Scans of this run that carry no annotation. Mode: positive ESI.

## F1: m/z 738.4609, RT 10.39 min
mass_to_charge <- c(738.454, 735.521, 711.533, 735.428, 736.600, 568.333, 680.463, 697.501, 480.212, 211.147, 193.127, 357.180, 736.437, 109.104, 370.209, 735.564, 409.219, 580.487, 340.207, 365.217, 425.327, 438.214, 551.333, 495.387)
ab <- c(999, 82, 61, 56, 55, 48, 47, 46, 45, 43, 42, 41, 39, 39, 39, 39, 37, 36, 35, 31, 31, 30, 30, 29)

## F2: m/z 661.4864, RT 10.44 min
mass_to_charge <- c(661.485, 121.101, 658.473, 119.085, 109.100, 429.283, 658.513, 161.095, 213.128, 157.099, 461.288, 208.098, 195.113, 431.207, 581.407, 209.134, 288.152, 344.168, 360.244, 210.146, 122.076, 147.080, 223.143, 659.231, 641.426, 233.142, 485.356, 573.239, 659.373, 290.198, 458.856, 86.887, 277.156, 323.137, 517.832, 315.203)
ab <- c(999, 135, 127, 104, 104, 100, 96, 91, 87, 86, 82, 75, 74, 69, 68, 65, 65, 64, 62, 61, 60, 60, 60, 60, 58, 57, 56, 56, 56, 55, 54, 53, 53, 53, 53, 52)

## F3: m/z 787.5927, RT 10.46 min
mass_to_charge <- c(787.590, 699.468, 184.072, 784.573, 343.173, 684.208, 143.091, 297.261, 474.312, 785.487, 275.196, 319.739, 335.248, 334.162, 784.519, 773.525, 344.196, 493.294, 701.489, 535.363, 547.375, 604.458)
ab <- c(999, 61, 44, 38, 35, 35, 34, 33, 33, 33, 33, 32, 31, 30, 27, 26, 25, 24, 24, 23, 22, 21)

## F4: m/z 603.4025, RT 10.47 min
mass_to_charge <- c(533.254, 534.257, 535.271, 603.399, 460.225, 461.236, 536.269, 543.375, 506.266, 519.240, 505.222, 351.114, 489.261, 462.237, 578.247, 544.382, 459.223, 601.242, 446.208, 488.262, 601.403, 448.214, 492.248, 529.221, 437.336, 533.044, 600.390, 447.216, 165.090, 305.148, 433.237, 521.407, 473.234, 487.255, 491.248, 463.256)
ab <- c(999, 250, 223, 157, 93, 83, 62, 47, 46, 42, 39, 38, 37, 36, 34, 34, 33, 33, 31, 31, 31, 30, 30, 30, 29, 29, 28, 28, 27, 27, 27, 27, 26, 26, 26, 25)

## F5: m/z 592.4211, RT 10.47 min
mass_to_charge <- c(592.418, 322.166, 493.268, 245.119, 590.167, 550.255, 449.267, 521.246, 522.248, 147.083, 549.242, 293.211, 110.105, 480.246, 160.085, 581.968, 590.232, 205.076, 557.470, 577.519, 323.160, 350.154, 480.304, 478.246, 589.404, 589.318, 334.238, 590.363, 468.771, 531.222, 191.177, 420.225, 272.251, 140.057, 394.266, 417.206)
ab <- c(999, 835, 691, 518, 329, 308, 305, 301, 295, 283, 277, 262, 253, 250, 247, 244, 244, 238, 231, 231, 228, 225, 222, 219, 216, 213, 210, 204, 198, 198, 195, 195, 192, 189, 186, 186)

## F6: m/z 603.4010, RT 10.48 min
mass_to_charge <- c(533.254, 535.268, 534.258, 461.234, 460.223, 536.274, 447.214, 603.399, 505.217, 434.241, 519.235, 446.208, 489.260, 445.198, 506.250, 462.237, 487.249, 517.258, 433.235, 579.299, 459.223, 507.276, 543.376, 561.276, 474.236, 476.260, 431.186, 473.233, 506.237, 589.289, 477.267, 601.421, 335.213, 520.237, 578.251, 507.233)
ab <- c(999, 277, 188, 121, 73, 56, 56, 52, 40, 26, 26, 25, 25, 24, 23, 23, 23, 22, 21, 20, 20, 20, 20, 20, 19, 18, 17, 16, 16, 15, 15, 14, 14, 14, 14, 14)

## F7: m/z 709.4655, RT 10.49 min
mass_to_charge <- c(709.462, 184.071, 707.386, 707.514, 706.524, 346.165, 283.121, 706.491, 237.113, 336.183, 706.431, 705.511, 407.301, 707.891, 144.105, 219.101, 185.153, 473.255, 421.276, 179.143, 426.203, 694.379, 381.301, 692.678, 95.080, 282.143, 601.305, 649.399, 137.095, 300.155, 277.163, 692.498, 288.175, 668.419, 446.347, 667.409)
ab <- c(999, 106, 96, 96, 86, 79, 77, 74, 69, 65, 63, 60, 56, 55, 52, 51, 50, 50, 49, 48, 48, 48, 45, 45, 44, 44, 42, 42, 41, 40, 39, 39, 39, 39, 37, 35)

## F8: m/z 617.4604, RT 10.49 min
mass_to_charge <- c(617.459, 615.446, 615.401, 216.985, 187.104, 596.463, 615.496, 150.141, 167.139, 602.429, 292.160, 614.428, 409.231, 164.146, 437.311, 299.204, 614.518, 237.083, 331.185, 540.369, 229.124, 319.151, 554.404, 233.076, 560.329, 411.173, 244.175, 261.065, 314.248, 615.270, 173.090, 461.267, 539.367, 340.257, 244.131, 195.095)
ab <- c(999, 177, 148, 95, 90, 87, 85, 78, 76, 75, 71, 71, 70, 66, 65, 64, 64, 63, 63, 63, 60, 57, 57, 55, 53, 52, 50, 49, 49, 49, 48, 47, 47, 46, 44, 43)

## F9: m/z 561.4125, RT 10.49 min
mass_to_charge <- c(503.243, 521.255, 420.230, 537.248, 493.260, 477.263, 492.212, 475.246, 504.244, 505.223, 421.237, 477.189, 488.217, 561.410, 559.389, 463.177, 478.233, 522.256, 447.220, 405.208, 464.221, 491.209, 538.252, 550.224, 461.222, 558.372, 487.208, 419.224, 465.223, 519.238, 434.247, 501.227, 460.232, 452.219, 462.238, 547.238)
ab <- c(999, 630, 589, 422, 347, 200, 177, 160, 158, 151, 147, 114, 90, 90, 84, 77, 75, 74, 63, 62, 59, 54, 49, 47, 46, 46, 44, 44, 43, 41, 38, 38, 38, 35, 35, 34)

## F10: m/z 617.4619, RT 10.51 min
mass_to_charge <- c(617.458, 615.415, 389.200, 251.083, 503.263, 518.886, 539.359, 614.506, 105.072, 614.029, 128.033, 555.384, 279.179, 283.087, 207.209, 360.718, 172.094, 291.175, 223.141, 284.156, 462.289, 237.079, 554.425, 293.203, 603.448, 253.121, 312.166, 509.244, 246.152, 560.355, 457.287, 447.281, 558.417, 599.404, 235.137)
ab <- c(999, 90, 71, 68, 68, 59, 58, 57, 56, 56, 55, 55, 54, 54, 52, 52, 52, 52, 51, 50, 50, 46, 46, 45, 44, 43, 42, 42, 42, 42, 41, 36, 36, 36, 34)

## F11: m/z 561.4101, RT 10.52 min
mass_to_charge <- c(503.244, 521.253, 420.230, 537.250, 493.260, 561.410, 492.212, 522.259, 477.264, 421.236, 504.242, 478.239, 447.254, 461.231, 538.248, 559.394, 463.173, 477.191, 475.245, 462.240, 448.264, 452.220, 558.379, 547.225, 432.229, 535.189, 297.132, 476.240, 550.203, 195.098, 433.203, 520.243, 404.210, 519.235, 405.214, 503.307)
ab <- c(999, 635, 619, 568, 315, 245, 215, 185, 170, 162, 145, 121, 119, 119, 117, 113, 106, 105, 103, 84, 80, 78, 76, 73, 72, 68, 67, 67, 64, 62, 62, 62, 62, 62, 60, 60)

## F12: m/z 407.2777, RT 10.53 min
mass_to_charge <- c(407.275, 295.150, 201.092, 109.100, 296.154, 236.160, 174.986, 248.202, 349.283, 100.076, 107.088, 391.367, 119.087, 161.135, 123.118, 149.130, 183.025, 129.068, 194.109, 221.124, 327.175, 345.196)
ab <- c(999, 220, 93, 79, 77, 55, 51, 50, 49, 48, 46, 44, 44, 44, 43, 43, 43, 40, 38, 38, 38, 38)

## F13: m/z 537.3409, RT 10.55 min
mass_to_charge <- c(535.271, 537.339, 535.323, 447.215, 236.128, 507.276, 534.258, 435.255, 425.212, 296.148, 208.133, 191.108, 479.262, 433.196, 219.113, 254.139, 237.116, 366.264, 139.076, 475.242, 167.068, 427.286, 408.272, 535.481, 175.042, 105.068, 535.420, 213.073, 257.151, 477.324, 192.109, 420.226, 193.048, 508.273, 278.133, 380.276)
ab <- c(999, 873, 553, 317, 188, 182, 179, 170, 167, 161, 157, 145, 112, 108, 98, 98, 97, 97, 96, 94, 93, 90, 88, 86, 84, 83, 83, 82, 80, 80, 79, 77, 76, 76, 70, 70)

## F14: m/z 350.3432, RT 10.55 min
mass_to_charge <- c(350.341, 109.098, 268.262, 179.184, 237.220, 233.235, 198.186, 147.113, 146.109, 212.202, 170.155, 211.101, 167.072, 275.704, 348.254, 240.229, 282.277)
ab <- c(999, 87, 77, 66, 64, 60, 59, 57, 56, 56, 55, 53, 52, 52, 50, 43, 37)

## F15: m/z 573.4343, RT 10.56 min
mass_to_charge <- c(573.430, 487.742, 163.149, 571.465, 463.226, 261.217, 191.178, 275.222, 133.103, 343.313, 355.180, 255.213, 149.103, 571.408, 313.267, 571.540, 275.197, 188.143)
ab <- c(999, 143, 116, 114, 110, 109, 91, 91, 88, 87, 83, 81, 79, 79, 70, 70, 65, 62)

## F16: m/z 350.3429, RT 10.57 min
mass_to_charge <- c(350.341, 184.165, 212.196, 137.130, 91.057, 254.244, 143.081, 174.106, 170.165, 245.224, 263.235, 238.216, 264.234, 156.137)
ab <- c(999, 67, 54, 38, 37, 37, 33, 33, 32, 26, 26, 25, 25, 25)

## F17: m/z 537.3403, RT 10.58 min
mass_to_charge <- c(535.266, 537.338, 535.319, 294.131, 276.124, 213.074, 408.266, 426.281, 534.261, 237.114, 236.130, 436.257, 425.206, 254.140, 255.139, 296.155, 155.099, 193.049, 507.266, 204.136, 311.300, 218.118, 201.111, 153.053, 419.260, 433.205, 443.351, 208.132, 508.286, 134.087, 354.206, 186.088, 163.147, 205.167, 421.233, 447.223)
ab <- c(999, 882, 692, 229, 212, 205, 191, 191, 154, 138, 134, 132, 128, 127, 125, 120, 118, 115, 114, 107, 102, 100, 98, 94, 94, 94, 88, 87, 87, 85, 85, 84, 83, 83, 80, 78)

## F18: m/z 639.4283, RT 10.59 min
mass_to_charge <- c(219.172, 639.426, 637.416, 637.296, 576.382, 636.416, 636.303, 320.148, 451.296, 584.401, 553.284, 503.242, 635.430, 360.140, 472.263, 552.262, 352.173, 464.261, 597.441, 559.249, 322.154, 467.373, 551.264, 470.314, 220.180, 560.272, 430.278, 579.277, 263.169, 366.193, 161.118, 524.274, 637.915, 343.186, 480.337, 637.497)
ab <- c(999, 775, 205, 199, 194, 169, 137, 135, 128, 128, 125, 121, 121, 114, 114, 111, 103, 102, 100, 96, 95, 93, 93, 89, 88, 88, 84, 84, 82, 82, 81, 75, 75, 71, 70, 68)

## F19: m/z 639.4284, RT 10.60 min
mass_to_charge <- c(219.174, 639.426, 637.296, 636.406, 220.178, 637.404, 503.247, 210.076, 583.371, 559.228, 334.167, 535.265, 243.136, 636.283, 163.107, 624.453, 320.148, 465.231, 551.264, 135.114, 203.146, 221.181, 360.142, 466.241, 552.278, 205.122, 420.157, 451.214, 531.257, 532.288, 146.073, 340.176, 559.271, 472.262, 528.296, 580.338)
ab <- c(999, 436, 221, 217, 115, 106, 99, 77, 68, 65, 62, 62, 60, 59, 58, 57, 55, 55, 55, 52, 51, 50, 48, 48, 45, 44, 43, 43, 43, 43, 42, 41, 41, 40, 39, 38)

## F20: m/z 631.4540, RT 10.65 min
mass_to_charge <- c(631.454, 629.415, 629.497, 361.236, 234.155, 379.238, 363.241, 179.067, 293.208, 362.239, 568.417, 293.171, 223.129, 102.101, 389.200, 401.223, 518.282, 283.211, 628.504, 284.179, 484.300, 545.393, 325.149, 223.092, 380.253, 417.272, 149.095, 569.426, 271.246, 537.198, 551.354, 544.370, 457.263, 105.069, 323.142, 324.248)
ab <- c(999, 527, 220, 174, 131, 110, 108, 100, 100, 100, 100, 91, 90, 88, 87, 87, 85, 82, 82, 81, 77, 77, 76, 75, 75, 75, 73, 73, 72, 72, 72, 71, 69, 67, 66, 64)

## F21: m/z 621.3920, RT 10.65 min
mass_to_charge <- c(621.387, 320.148, 550.255, 338.160, 302.141, 619.425, 239.089, 433.287, 530.336, 409.264, 551.253, 274.153, 256.134, 219.140, 193.087, 237.075, 450.240, 115.022, 604.435, 618.415, 551.315, 529.339, 151.071, 195.107, 496.531, 148.092, 213.126, 228.138, 177.098, 316.224, 467.291, 217.172, 563.274, 584.749, 289.173, 602.522)
ab <- c(999, 406, 356, 180, 155, 155, 118, 116, 105, 99, 99, 98, 91, 90, 88, 86, 79, 78, 77, 75, 71, 70, 69, 69, 69, 67, 67, 67, 66, 66, 66, 65, 65, 65, 64, 60)

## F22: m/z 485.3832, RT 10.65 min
mass_to_charge <- c(485.379, 166.086, 179.069, 483.385, 149.056, 482.516, 123.084, 133.074, 482.458, 212.109, 177.172, 225.071)
ab <- c(999, 82, 78, 68, 64, 63, 61, 60, 60, 53, 43, 43)

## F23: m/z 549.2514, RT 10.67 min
mass_to_charge <- c(549.249, 521.253, 464.216, 438.206, 409.203, 324.283, 522.255, 437.195, 439.206, 476.212, 435.183, 465.224, 383.195, 534.226, 381.205, 505.261, 362.193, 381.159, 270.125, 280.160, 293.126, 467.231, 259.127, 449.269, 493.264, 408.158, 137.133, 523.318, 251.089, 461.234, 533.286, 433.162, 274.161, 185.077, 184.094, 189.134)
ab <- c(999, 147, 127, 114, 98, 90, 84, 80, 80, 79, 78, 77, 76, 62, 52, 50, 47, 46, 45, 42, 40, 40, 40, 40, 39, 39, 38, 38, 37, 37, 37, 36, 36, 35, 35, 34)

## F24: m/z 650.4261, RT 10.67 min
mass_to_charge <- c(650.421, 284.148, 647.445, 590.397, 456.293, 326.161, 344.176, 568.418, 647.494, 217.154, 549.243, 605.269, 377.229, 516.243, 396.270, 457.285, 487.207, 646.427, 543.268, 254.155, 123.082, 591.414, 647.372, 547.266, 151.073, 185.825, 636.146, 636.288, 107.084, 163.152, 271.732, 176.066, 256.157, 476.302, 117.065, 167.039)
ab <- c(999, 280, 280, 250, 211, 194, 194, 191, 168, 135, 133, 133, 110, 109, 106, 104, 101, 98, 97, 96, 93, 93, 92, 90, 89, 87, 85, 83, 82, 82, 82, 81, 81, 81, 79, 79)

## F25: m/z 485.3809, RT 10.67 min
mass_to_charge <- c(485.381, 225.078, 190.163, 467.321, 429.342, 121.102, 483.453, 483.383, 377.190, 482.451, 451.504, 179.140, 201.057)
ab <- c(999, 113, 89, 88, 81, 80, 74, 71, 70, 67, 66, 54, 54)

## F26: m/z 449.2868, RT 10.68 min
mass_to_charge <- c(449.285, 411.236, 447.173, 187.110, 141.054, 311.219, 239.152, 447.458, 447.355, 408.286, 447.293, 410.733)
ab <- c(999, 98, 72, 67, 65, 64, 61, 60, 50, 43, 42, 41)

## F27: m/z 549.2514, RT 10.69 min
mass_to_charge <- c(549.249, 409.200, 521.253, 438.201, 522.255, 410.209, 505.252, 465.226, 520.205, 464.221, 435.173, 293.127, 437.200, 489.249, 308.137, 111.114, 475.221, 324.289, 476.221, 225.141, 119.083, 223.126, 411.199, 507.234, 436.192, 449.269, 294.132, 201.156, 400.192, 227.113, 547.327, 447.222, 503.243, 493.195, 491.238, 547.244)
ab <- c(999, 188, 160, 151, 90, 89, 78, 75, 75, 71, 68, 66, 64, 61, 59, 58, 57, 56, 56, 55, 54, 53, 52, 52, 49, 48, 45, 45, 45, 44, 44, 42, 42, 41, 40, 39)

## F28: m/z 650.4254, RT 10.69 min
mass_to_charge <- c(650.421, 456.294, 344.168, 284.150, 568.421, 647.435, 396.269, 605.272, 549.254, 478.274, 326.156, 590.400, 648.437, 648.544, 182.080, 559.231, 304.152, 457.289, 648.396, 348.135, 569.427, 408.228, 458.304, 477.271, 521.247, 577.290, 147.120, 438.289, 463.199, 154.095, 532.242, 281.176, 327.156, 479.380, 475.335, 538.281)
ab <- c(999, 272, 193, 157, 132, 114, 113, 105, 97, 96, 94, 89, 87, 78, 73, 67, 65, 63, 59, 56, 56, 55, 54, 53, 53, 52, 51, 51, 51, 50, 50, 49, 48, 47, 47, 47)

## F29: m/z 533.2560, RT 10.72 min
mass_to_charge <- c(533.256, 505.260, 211.059, 507.275, 435.250, 474.241, 446.249, 461.268, 450.246, 235.204, 475.243, 506.269, 531.313, 267.135, 531.366, 363.174, 431.185, 421.193, 504.218, 447.253, 367.134, 476.244, 475.700, 119.086, 365.239, 228.103, 473.226, 151.040, 174.130, 233.158, 431.239, 489.261, 490.222, 423.200, 107.047, 294.128)
ab <- c(999, 256, 112, 87, 84, 83, 76, 67, 64, 63, 62, 61, 61, 59, 56, 55, 54, 53, 53, 50, 49, 49, 48, 46, 46, 45, 45, 44, 44, 44, 44, 44, 41, 40, 37, 37)

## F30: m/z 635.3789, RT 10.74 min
mass_to_charge <- c(635.377, 251.091, 205.085, 563.264, 211.097, 575.355, 233.081, 633.454, 564.265, 632.457, 252.094, 565.276, 177.093, 633.415, 223.098, 633.521, 307.154, 523.249, 206.089, 463.225, 566.288, 187.074, 269.101, 292.152, 462.213, 336.178, 537.267, 576.355, 609.293, 403.204, 407.164, 261.147, 325.172, 435.225, 535.249, 610.304)
ab <- c(999, 714, 398, 375, 287, 178, 158, 157, 156, 122, 120, 100, 84, 81, 79, 79, 76, 74, 70, 70, 69, 67, 67, 65, 61, 58, 57, 56, 56, 55, 52, 50, 50, 47, 46, 46)

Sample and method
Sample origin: Cyanobacteria
Acquired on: maXis
Study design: A crude extract library of field-collected marine cyanobacteria from Panama and the Red Sea, profiled by LC-MS/MS for natural product discovery. Each run is a different field collection, with no designed comparison between groups.
Preparation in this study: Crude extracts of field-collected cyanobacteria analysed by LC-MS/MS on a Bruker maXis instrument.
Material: field-collected marine cyanobacteria crude extract
Method: maXis LC-MS/MS
Study: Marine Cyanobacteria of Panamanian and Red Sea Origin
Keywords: cyanobacteria
